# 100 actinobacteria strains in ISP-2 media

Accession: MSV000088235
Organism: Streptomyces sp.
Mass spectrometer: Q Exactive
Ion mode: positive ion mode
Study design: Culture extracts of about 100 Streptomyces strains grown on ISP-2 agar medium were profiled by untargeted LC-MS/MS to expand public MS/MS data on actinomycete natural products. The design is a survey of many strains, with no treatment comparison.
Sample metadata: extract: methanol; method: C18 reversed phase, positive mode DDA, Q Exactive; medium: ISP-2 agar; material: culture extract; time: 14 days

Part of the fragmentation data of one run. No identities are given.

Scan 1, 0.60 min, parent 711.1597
M/Z	711.160	693.150	668.175	667.170	625.159	523.127	506.120	505.117	493.117	479.138	462.131	461.127	419.117	329.084	287.074
Intensity	62	2	2	16	8	11	8	81	3	8	8	100	3	3	10

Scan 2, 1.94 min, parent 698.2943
M/Z	698.292	585.208	568.183	567.198	550.175	549.188	540.224	532.161	506.145	481.151	480.165	455.135	436.140	427.140	419.114	410.113	385.129	368.103	323.081	312.324	312.286	311.081
Intensity	9	16	15	23	16	100	11	27	17	9	8	21	31	24	35	51	25	41	48	11	10	12

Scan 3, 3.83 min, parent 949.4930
M/Z	949.493	931.476	919.453	918.451	887.407	880.441	879.440	837.416	836.408	805.367	787.357	759.359	603.258	586.231	585.245	568.218	455.135	415.165	410.115	334.213	263.176	102.049
Intensity	100	2	13	39	3	6	13	4	10	5	4	4	5	3	10	4	4	4	3	8	5	3

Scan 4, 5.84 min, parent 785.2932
M/Z	785.293	767.283	446.060	445.057	427.046	401.067	400.054	399.051	341.244	323.233	171.077	145.097
Intensity	18	2	10	100	12	4	3	37	3	3	3	3

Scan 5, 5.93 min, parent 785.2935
M/Z	785.293	446.060	445.057	427.046	401.068	400.056	399.052	341.243	323.233	171.077	145.097
Intensity	14	10	100	11	4	4	37	3	3	3	4

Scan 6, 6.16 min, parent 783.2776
M/Z	783.277	446.060	445.057	427.046	401.067	400.054	399.051	339.228	171.077
Intensity	20	11	100	14	4	4	42	6	2

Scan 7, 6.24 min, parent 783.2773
M/Z	783.278	446.061	445.057	427.047	401.068	400.055	399.051	339.228	149.132	123.080
Intensity	16	10	100	12	3	3	43	7	3	4

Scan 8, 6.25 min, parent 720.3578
M/Z	720.359	399.135	398.133	346.219	345.215	242.043	207.136	203.116	177.063
Intensity	100	2	17	6	75	2	2	4	3

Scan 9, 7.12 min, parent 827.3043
M/Z	827.304	767.283	446.060	445.057	427.047	401.068	400.055	399.052	323.233
Intensity	13	10	9	100	13	4	4	40	4

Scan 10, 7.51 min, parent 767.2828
M/Z	767.283	486.084	446.060	445.057	443.061	427.047	401.067	400.055	399.052	323.234	171.077	145.097	123.080
Intensity	11	2	11	100	4	12	4	4	45	4	4	3	3

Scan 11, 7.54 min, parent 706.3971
M/Z	552.506	551.504	399.157	399.135	398.153	398.131	397.152	332.238	331.236	315.262	242.043	226.068	203.115	177.063	151.105	151.085	129.102	123.117	123.080	113.060	111.080	109.101
Intensity	3	34	5	10	66	100	4	4	46	28	10	4	4	3	4	8	3	3	2	3	2	3

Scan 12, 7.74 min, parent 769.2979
M/Z	769.298	446.060	445.057	427.046	401.067	400.054	399.051	325.249	171.076	145.097
Intensity	12	12	100	12	5	5	48	6	4	3

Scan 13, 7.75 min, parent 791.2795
M/Z	791.281	745.277	468.042	467.039	450.035	439.044	423.049	422.041	421.033	406.045	405.038	396.038	378.028	365.241	352.983	350.033	349.247	347.231	331.236	329.991	329.220	312.989
Intensity	100	1	3	22	1	2	2	2	1	1	3	1	3	1	1	1	1	8	4	1	2	1

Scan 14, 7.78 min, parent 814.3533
M/Z	770.302	769.298	446.061	445.057	428.050	427.047	401.068	400.055	399.052	325.249	171.076
Intensity	13	58	9	100	2	16	3	2	22	8	3

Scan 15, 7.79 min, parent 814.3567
M/Z	770.301	769.370	769.299	446.060	445.057	427.046	399.052	325.249	171.077	123.080	123.042	113.060
Intensity	14	3	56	11	100	12	23	7	2	6	3	2

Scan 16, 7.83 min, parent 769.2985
M/Z	769.299	446.060	445.057	427.047	401.067	400.055	399.052	325.249	171.077	145.097
Intensity	12	11	100	12	5	5	48	6	4	3

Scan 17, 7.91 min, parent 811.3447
M/Z	811.346	793.332	666.271	474.091	473.088	455.078	445.091	445.056	429.098	428.086	427.083	399.053	339.265	145.097	127.087	123.080	123.041
Intensity	28	3	2	11	100	12	2	4	5	8	78	2	3	3	4	4	3

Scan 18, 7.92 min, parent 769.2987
M/Z	769.298	446.060	445.057	427.047	401.067	400.054	399.052	325.249	171.077	145.097
Intensity	11	12	100	11	4	4	48	6	4	3

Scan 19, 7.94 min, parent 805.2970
M/Z	805.296	468.042	467.039	467.005	439.044	424.056	423.049	422.042	421.034	406.046	405.039	395.055	378.028	362.250	361.246	350.034	345.252	343.236	329.991	312.989	255.121	123.042
Intensity	100	3	19	1	2	1	3	2	1	1	3	1	3	1	7	1	3	1	1	1	1	1

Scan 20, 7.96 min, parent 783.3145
M/Z	783.314	446.060	445.057	427.047	401.067	400.055	399.052	339.265	171.077	145.097
Intensity	11	11	100	12	5	5	48	6	3	3

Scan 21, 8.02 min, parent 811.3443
M/Z	811.345	446.060	445.057	427.047	401.068	400.054	399.051	367.296	127.087
Intensity	24	10	100	15	3	6	66	3	2

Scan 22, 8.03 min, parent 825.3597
M/Z	825.361	680.288	565.519	488.107	487.104	470.098	469.093	459.073	443.114	442.102	441.098	339.265	339.031	123.081	123.042
Intensity	31	4	12	13	100	3	16	3	4	7	82	3	2	4	4

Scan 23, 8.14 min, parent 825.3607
M/Z	825.361	680.289	565.518	460.076	459.073	442.064	441.062	431.077	415.083	414.071	413.067	367.296	145.097
Intensity	24	2	2	10	100	2	14	2	3	7	67	2	3

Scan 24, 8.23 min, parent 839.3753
M/Z	839.377	821.368	694.305	474.092	473.089	456.080	455.078	429.098	428.086	427.083	367.296	145.097
Intensity	27	2	3	13	100	2	12	4	8	75	3	3

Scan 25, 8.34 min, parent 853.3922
M/Z	853.392	708.320	593.551	488.107	487.104	470.097	469.094	443.115	442.102	441.099	367.296	339.030	145.097
Intensity	33	3	8	12	100	2	13	3	8	73	2	3	3

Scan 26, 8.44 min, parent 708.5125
M/Z	664.458	663.455	608.396	607.392	568.503	567.499	553.511	553.476	552.508	552.332	551.503	551.329	496.271	495.267	439.202	327.290	195.099	123.080	123.042	115.075	113.060	109.101
Intensity	3	14	14	58	9	31	6	3	15	18	3	100	7	68	4	2	3	3	3	3	2	4

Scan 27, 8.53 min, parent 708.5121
M/Z	664.459	663.454	608.395	607.392	567.498	552.506	552.332	551.329	496.269	495.266	447.358	439.203
Intensity	5	16	13	66	4	3	22	100	11	68	2	5

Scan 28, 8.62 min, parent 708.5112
M/Z	664.457	663.455	608.396	607.392	552.333	551.329	496.271	495.267	439.203
Intensity	4	17	14	62	25	100	9	63	5

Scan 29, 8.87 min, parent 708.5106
M/Z	664.459	663.454	608.395	607.391	599.055	552.332	551.329	496.270	495.267	493.510	459.014	439.203	380.153	267.219	220.849	213.934	193.918	143.907	129.829	123.080	109.101
Intensity	3	20	14	71	2	19	100	10	71	2	2	6	3	2	2	2	2	2	2	5	3

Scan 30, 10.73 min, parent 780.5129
M/Z	780.513	724.460	723.456	621.508	522.294	465.236	317.207	303.191	181.996
Intensity	74	5	24	2	5	7	3	11	100

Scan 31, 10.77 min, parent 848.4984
M/Z	781.517	780.513	779.536	724.460	723.456	621.508	566.524	565.520	522.294	465.234	303.191	283.020	238.967	226.952	220.957	181.996
Intensity	21	100	3	3	14	3	3	3	3	3	5	20	3	5	3	67

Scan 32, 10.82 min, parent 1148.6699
M/Z	566.523	565.520	422.106	341.305	162.076	109.101
Intensity	15	100	5	2	23	3
